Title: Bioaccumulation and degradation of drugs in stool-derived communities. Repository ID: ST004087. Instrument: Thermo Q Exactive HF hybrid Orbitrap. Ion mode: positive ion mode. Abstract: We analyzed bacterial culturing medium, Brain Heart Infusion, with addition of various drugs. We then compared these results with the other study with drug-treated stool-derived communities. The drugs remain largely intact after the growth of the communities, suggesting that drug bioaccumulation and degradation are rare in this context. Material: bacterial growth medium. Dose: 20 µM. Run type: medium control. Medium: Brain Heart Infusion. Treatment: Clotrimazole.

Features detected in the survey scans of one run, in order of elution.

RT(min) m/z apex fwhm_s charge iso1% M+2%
2.96 147.6142 1.3e6 2 - - -
2.96 112.0758 1.2e6 2 - - -
2.96 92.1313 9.7e5 2 - - -
2.96 191.0663 9.2e5 2 - - -
2.96 131.0836 9.0e5 2 - - -
2.96 438.7365 8.6e5 2 - - -
2.96 102.0917 8.5e5 4 - - -
2.96 390.2347 7.6e5 2 - - -
2.96 258.1870 7.2e5 4 - - -
2.96 572.3403 6.8e5 2 - - -
2.96 113.0712 6.1e5 5 - - -
2.96 85.0764 5.4e5 2 - - -
2.96 220.0930 4.8e5 2 - - -
2.96 398.2400 4.7e5 3 - - -
2.96 696.6749 4.2e5 3 - - -
2.96 98.0604 3.5e5 9 - - -
2.97 430.2412 3.4e6 2 - - -
2.97 257.2336 3.1e6 2 1 20 -
2.97 490.2149 2.9e6 2 1 22 -
2.97 396.2368 2.7e6 2 2 74 -
2.97 247.6581 2.5e6 3 - - -
2.97 70.0657 1.5e6 4 - - -
2.97 313.1869 1.3e6 2 2 48 -
2.97 360.2242 1.3e6 4 - - -
2.97 408.2342 8.5e5 6 - - -
2.97 431.2613 7.3e5 4 - - -
2.97 301.1871 6.2e5 3 - - -
2.97 416.2497 5.9e5 2 - - -
2.97 120.6074 5.6e5 2 - - -
2.97 714.8747 4.9e5 2 - - -
2.97 298.1819 4.7e5 2 - - -
2.98 289.1871 3.6e6 2 - - -
2.98 494.3086 3.0e6 2 1 21 -
2.98 391.2011 2.1e6 2 - - -
2.98 533.2748 1.2e6 2 - - -
2.98 669.3521 9.2e5 2 2 93 -
2.98 477.7512 8.5e5 2 2 54 -
2.98 609.2992 8.4e5 2 - - -
2.98 411.2169 7.7e5 2 - - -
2.98 402.2343 5.6e5 2 - - -
2.98 475.2878 5.3e5 5 - - -
2.98 61.5386 4.4e5 2 - - -
2.99 257.1245 2.1e6 4 - - -
2.99 391.1460 2.0e6 2 - - -
2.99 285.1195 1.5e6 3 - - -
2.99 260.0531 1.3e6 2 - - -
2.99 657.3290 1.2e6 3 2 77 -
2.99 347.2042 1.1e6 2 - - -
2.99 558.3247 1.1e6 3 - - -
2.99 447.2566 1.1e6 4 - - -
2.99 695.3421 9.6e5 2 2 66 -
2.99 257.1791 9.5e5 2 - - -
2.99 517.2735 7.1e5 4 - - -
2.99 64.0328 5.5e5 3 - - -
2.99 201.1234 5.0e5 2 - - -
2.99 425.2626 4.9e5 2 - - -
2.99 439.9244 4.6e5 2 - - -
2.99 461.2720 4.5e5 3 - - -
2.99 331.1978 4.3e5 2 - - -
2.99 64.0894 3.3e5 2 - - -
2.99 321.1405 3.3e6 2 - - -
2.99 319.1977 2.4e6 3 - - -
2.99 219.1340 1.5e6 2 - - -
2.99 262.1035 1.4e6 4 - - -
2.99 522.7643 1.3e6 2 2 53 -
2.99 314.1460 9.4e5 3 - - -
2.99 534.2518 8.4e5 2 - - -
2.99 249.0720 7.5e5 2 - - -
2.99 267.1565 5.6e5 2 - - -
2.99 384.2066 4.9e5 2 - - -
2.99 587.2930 3.7e5 3 - - -
2.99 549.2462 3.6e5 2 - - -
2.99 420.2214 3.4e5 4 - - -
3.00 347.1928 3.4e6 3 1 14 -
3.00 208.6527 3.2e6 3 2 20 -
3.00 213.0983 2.6e6 4 1 11 -
3.00 318.1297 1.7e6 3 - - -
3.00 222.6557 1.6e6 3 - - -
3.00 375.1990 1.5e6 3 1 18 -
3.00 416.2980 1.2e6 4 1 21 -
3.00 221.0769 1.2e6 2 - - -
3.00 416.2257 1.1e6 2 - - -
3.00 662.3179 1.0e6 2 - - -
3.00 226.0823 7.3e5 2 - - -
3.00 406.1572 5.6e5 3 - - -
3.00 418.2294 5.2e5 3 - - -
3.00 588.2921 5.0e5 2 2 48 -
3.00 291.1741 4.3e5 2 - - -
3.00 436.7275 3.3e5 2 - - -
3.00 296.0979 3.3e5 2 - - -
3.01 90.0553 3.6e6 3 - - -
3.01 266.1788 2.6e6 3 2 27 -
3.01 251.1666 2.2e6 3 2 23 -
3.01 333.1884 2.0e6 3 1 16 -
3.01 319.1613 1.9e6 3 - - -
3.01 388.2920 1.7e6 4 1 20 -
3.01 294.1481 1.6e6 3 - - -
3.01 473.2724 1.4e6 3 - - -
3.01 489.2671 1.2e6 3 1 42 -
3.01 523.7530 1.1e6 2 2 55 -
3.01 663.3238 1.1e6 3 - - -
3.01 578.7960 9.5e5 2 2 65 -
3.01 225.6450 6.9e5 3 - - -
3.01 233.1246 6.8e5 3 - - -
3.01 323.2002 6.6e5 2 - - -
3.01 322.1543 6.3e5 2 - - -
3.01 429.2460 5.6e5 2 - - -
3.01 287.2443 5.5e5 3 - - -
3.01 376.1463 5.5e5 2 - - -
3.01 80.0499 5.2e5 6 - - -
3.01 445.3137 4.4e5 4 - - -
3.01 405.7456 4.3e5 2 - - -
3.01 459.3292 4.1e5 2 - - -
3.01 663.8257 3.6e5 2 - - -
3.01 340.1979 3.6e5 6 - - -
3.01 457.7746 3.3e5 3 - - -
3.01 211.6418 3.2e5 2 - - -
3.01 270.1198 3.6e6 2 1 12 -
3.01 338.5130 2.1e6 2 3 50 -
3.01 361.1831 1.7e6 3 - - -
3.01 649.8196 1.6e6 2 2 84 -
3.01 467.7410 1.5e6 2 2 42 -
3.01 194.6496 1.4e6 4 2 23 -
3.01 346.2086 1.2e6 4 - - -
3.01 163.1078 1.0e6 2 - - -
3.01 374.2147 7.6e5 2 - - -
3.01 405.2104 7.5e5 2 - - -
3.01 244.1716 7.3e5 3 - - -
3.01 237.1759 6.6e5 2 - - -
3.01 230.1682 6.0e5 3 - - -
3.01 279.6773 5.3e5 3 - - -
3.01 448.2396 4.8e5 3 - - -
3.01 459.2564 4.6e5 2 - - -
3.01 489.2248 4.6e5 2 - - -
3.01 349.2170 4.4e5 2 - - -
3.01 294.6894 4.3e5 3 - - -
3.01 408.2091 4.3e5 4 - - -
3.01 476.2337 4.0e5 3 - - -
3.01 803.3786 4.0e5 2 - - -
3.01 256.6449 3.9e5 2 - - -
3.01 127.0867 3.7e5 5 - - -
3.01 414.7184 3.4e5 4 - - -
3.01 356.1931 3.4e5 3 - - -
3.02 377.1305 3.9e6 2 1 13 -
3.02 205.1184 1.6e6 3 - - -
3.02 215.6481 1.2e6 3 - - -
3.02 277.1507 1.1e6 2 - - -
3.02 377.2031 8.1e5 3 - - -
3.02 360.1989 7.9e5 4 - - -
3.02 473.3450 7.8e5 2 - - -
3.02 654.3580 7.5e5 2 - - -
3.02 409.7348 6.8e5 2 2 53 -
3.02 363.1989 6.8e5 2 - - -
3.02 244.1240 5.9e5 2 - - -
3.02 349.2073 5.5e5 2 - - -
3.02 287.6728 5.4e5 2 - - -
3.02 418.2049 5.2e5 4 - - -
3.02 525.3150 5.2e5 3 - - -
3.02 315.6878 4.5e5 3 - - -
3.02 294.6766 4.1e5 3 - - -
3.02 98.5944 3.9e5 4 - - -
3.02 192.1238 3.5e5 3 - - -
3.02 373.6819 3.5e5 4 - - -
3.02 483.9304 3.2e5 2 - - -
3.03 397.2560 4.4e6 2 1 17 -
3.03 591.2940 4.0e6 3 2 68 -
3.03 387.7126 2.2e6 2 2 42 -
3.03 199.1316 1.6e6 3 2 18 -
3.03 551.2314 1.4e6 2 1 23 -
3.03 404.2270 1.2e6 2 2 30 -
3.03 271.1038 1.2e6 3 - - -
3.03 376.2192 1.1e6 4 - - -
3.03 526.7731 8.9e5 2 2 52 -
3.03 213.2075 8.5e5 5 - - -
3.03 489.1151 7.0e5 2 - - -
3.03 618.3101 6.6e5 3 1 28 -
3.03 298.6853 5.1e5 2 - - -
3.03 307.2051 4.8e5 2 - - -
3.03 238.1551 4.6e5 3 - - -
3.03 321.2084 4.6e5 2 - - -
3.03 287.1772 4.6e5 3 - - -
3.03 390.2100 4.1e5 3 - - -
3.03 286.6848 4.0e5 4 - - -
3.03 258.6790 3.9e5 3 - - -
3.03 282.1688 3.7e5 2 - - -
3.03 289.1620 3.7e6 2 1 10 24
3.03 290.1460 3.7e6 2 - - -
3.03 325.1476 1.4e6 2 2 33 -
3.03 335.1927 1.3e6 2 1 24 -
3.03 295.1502 1.3e6 3 1 12 -
3.03 201.6449 1.3e6 3 2 28 -
3.03 380.2030 1.1e6 4 1 21 -
3.03 332.1932 9.2e5 4 - - -
3.03 252.1628 8.1e5 3 2 24 -
3.03 414.2169 7.9e5 4 - - -
3.03 402.2825 7.3e5 3 - - -
3.03 383.2404 7.0e5 4 - - -
3.03 273.1737 6.9e5 4 - - -
3.03 391.1939 6.2e5 3 - - -
3.03 292.1637 5.0e5 2 - - -
3.03 366.2126 4.4e5 3 - - -
3.03 434.2237 3.3e5 2 - - -
3.04 404.2141 3.7e6 2 1 17 -
3.04 517.3347 3.0e6 2 1 28 -
3.04 518.2652 2.3e6 2 2 52 -
3.04 362.2035 2.0e6 2 - - -
3.04 146.1653 1.6e6 3 - - -
3.04 363.1876 1.5e6 2 1 18 -
3.04 374.2764 1.3e6 3 1 20 -
3.04 187.6418 9.4e5 3 - - -
3.04 432.2208 7.9e5 2 - - -
3.04 252.1692 6.1e5 4 - - -
3.04 319.1727 5.9e5 2 - - -
3.04 272.6820 4.9e5 4 - - -
3.04 265.6744 4.8e5 4 - - -
3.04 623.2158 4.6e5 3 - - -
3.04 337.6951 3.2e5 2 - - -
3.04 301.1920 3.2e5 3 - - -
3.05 266.1661 1.3e6 3 2 25 -
3.05 173.1342 1.0e6 3 - - -
3.05 238.1656 8.1e5 3 2 20 -
3.05 237.1635 7.7e5 4 - - -
3.05 391.1821 6.4e5 3 - - -
3.05 485.9734 5.6e5 3 3 74 -
3.05 410.2134 5.1e5 3 - - -
3.05 476.7108 5.0e5 2 - - -
3.05 388.7127 3.7e5 3 - - -
3.05 302.6864 3.6e5 2 - - -
3.05 533.6166 3.5e5 2 3 79 -
3.05 475.3244 3.3e5 3 - - -
3.05 349.1721 2.0e6 2 1 13 -
3.05 390.1985 1.3e6 2 - - -
3.05 377.1668 6.3e5 2 - - -
3.05 401.8954 5.5e5 2 3 69 -
3.05 515.2639 5.4e5 2 2 50 -
3.05 551.1949 5.3e5 2 - - -
3.05 518.2469 4.6e5 2 - - -
3.05 401.2631 4.0e5 3 2 57 -
3.05 250.1589 3.2e5 1 - - -
3.06 491.7882 2.0e6 3 2 55 -
3.06 259.6274 1.4e6 3 2 21 -
3.06 328.1944 7.4e5 2 3 59 -
3.06 300.1976 6.8e5 3 2 33 -
3.06 200.6371 6.5e5 3 - - -
3.06 587.8029 4.5e5 2 - - -
3.06 631.3681 3.7e5 3 - - -
3.06 243.1510 3.5e5 2 - - -
3.06 308.1586 3.4e5 3 - - -
3.07 420.7143 8.1e5 3 2 44 -
3.07 484.7805 5.1e5 3 2 60 -
3.07 587.3099 5.0e5 3 - - -
3.07 373.1777 3.8e5 3 - - -
3.07 301.6847 3.3e5 5 - - -
3.07 475.7388 3.2e5 3 2 58 -
3.08 118.0654 1.5e6 8 - - -
3.08 151.0354 1.1e6 3 1 13 17
3.08 142.5896 7.5e5 2 - - -
3.08 156.5927 5.1e5 3 - - -
3.08 380.2170 9.1e5 3 2 43 -
3.08 187.6293 7.6e5 3 - - -
3.08 201.6323 4.6e5 3 - - -
3.08 173.6262 4.2e5 3 - - -
3.09 352.1176 8.8e5 2 - - -
3.09 346.2452 5.4e5 3 1 17 -
3.09 261.0372 4.0e5 2 - - -
3.09 374.2513 3.3e5 4 - - -
3.10 166.1138 1.4e6 3 2 11 -
3.10 152.1107 9.5e5 3 - - -
3.10 312.1780 4.8e5 6 - - -
3.10 216.6319 4.3e5 3 - - -
3.10 202.6345 4.1e5 3 - - -
3.10 477.7727 4.1e5 3 - - -
3.10 275.2080 3.4e6 3 1 13 -
3.10 303.2141 2.2e6 4 1 14 -
3.10 412.2306 4.7e5 3 - - -
3.10 230.1432 4.0e5 3 - - -
3.10 376.2556 3.6e5 3 - - -
3.11 266.6583 1.2e6 3 2 20 -
3.11 332.2296 3.8e5 3 - - -
3.12 357.6935 8.2e5 4 2 38 -
3.12 532.3091 5.7e5 2 - - -
3.12 362.2401 3.8e5 3 - - -
3.13 322.1748 5.9e5 5 2 42 -
3.13 380.2351 3.8e5 3 2 46 -
3.15 426.2229 8.8e5 3 2 43 -
3.15 260.8054 4.2e5 3 3 53 -
3.16 390.7044 2.1e6 3 2 37 -
3.17 116.0708 2.7e6 2 - - -
3.18 72.0813 2.2e6 8 - - -
3.20 74.0969 1.4e6 7 - - -
3.21 114.0916 1.1e6 17 - - -
3.21 129.1387 3.9e5 16 - - -
3.25 167.0128 8.4e5 15 - - -
3.25 203.2230 4.1e5 10 - - -
3.26 74.0969 1.7e6 5 - - -
3.27 72.0812 2.1e6 4 - - -
3.28 118.0653 2.3e6 10 - - -
3.29 60.0449 1.1e6 7 - - -
3.29 125.9863 1.1e6 13 - - -
3.29 147.1685 4.0e5 17 - - -
3.29 214.0995 3.6e5 23 - - -
3.30 100.0760 1.3e6 4 - - -
3.31 81.0174 5.2e5 13 - - -
3.33 61.0402 7.0e5 12 - - -
3.33 284.4841 3.7e5 5 - - -
3.33 72.0812 2.0e6 3 - - -
3.33 426.2226 8.8e5 8 2 46 -
3.35 118.0653 2.3e6 4 - - -
3.35 60.0449 1.2e6 4 - - -
3.35 95.0495 7.2e5 21 1 9 -
3.35 214.0802 4.2e5 13 - - -
3.37 86.0604 1.3e6 10 1 6 -
3.38 104.0709 1.3e6 5 - - -
3.38 100.0760 1.2e6 5 - - -
3.38 72.0812 2.1e6 3 - - -
3.40 74.0969 1.7e6 12 - - -
3.40 144.0655 5.1e5 24 - - -
3.40 113.9639 3.6e5 34 - - -
3.40 215.0162 3.6e5 19 - - -
3.40 104.0709 1.3e6 6 - - -
3.40 214.1016 4.3e5 21 - - -
3.40 242.9825 3.7e5 20 - - -
3.41 116.0708 2.0e6 5 - - -
3.42 100.0760 1.2e6 4 - - -
3.43 61.0402 9.6e5 8 - - -
3.44 118.0653 2.4e6 5 - - -
3.45 72.0813 2.4e6 10 - - -
3.45 116.0708 2.1e6 3 - - -
3.46 100.0760 1.3e6 2 - - -
3.49 60.0449 1.3e6 6 - - -
3.50 100.0760 1.2e6 4 - - -
3.52 116.0708 2.2e6 10 - - -
3.52 104.0709 1.2e6 2 - - -
3.53 88.1124 6.4e5 8 - - -
3.54 61.0402 1.0e6 9 - - -
3.57 118.0653 2.1e6 5 - - -
3.58 90.0554 3.3e6 3 - - -
3.59 60.0449 1.3e6 6 - - -
3.59 86.0604 9.0e5 2 - - -
3.63 114.0915 1.3e6 25 - - -
3.63 74.0969 1.2e6 9 - - -
3.63 61.0402 1.1e6 3 - - -
3.63 537.5355 5.2e5 8 1 35 -
3.63 125.0711 7.4e5 32 - - -
3.63 680.4802 3.2e5 7 - - -
3.65 72.0813 2.0e6 7 - - -
3.65 86.0604 8.4e5 5 - - -
3.66 214.0850 5.9e5 4 - - -
3.68 116.0708 1.8e6 4 - - -
3.68 565.5667 5.3e5 9 - - -
3.69 74.0969 1.2e6 5 - - -
3.69 100.0760 1.1e6 6 - - -
3.72 60.0449 1.6e6 4 - - -
3.72 114.0915 1.2e6 4 - - -
3.72 84.0812 7.7e5 18 - - -
3.72 88.1124 7.5e5 8 - - -
3.74 124.0871 1.0e6 23 - - -
3.75 60.0449 1.6e6 2 - - -
3.77 124.0871 1.1e6 2 - - -
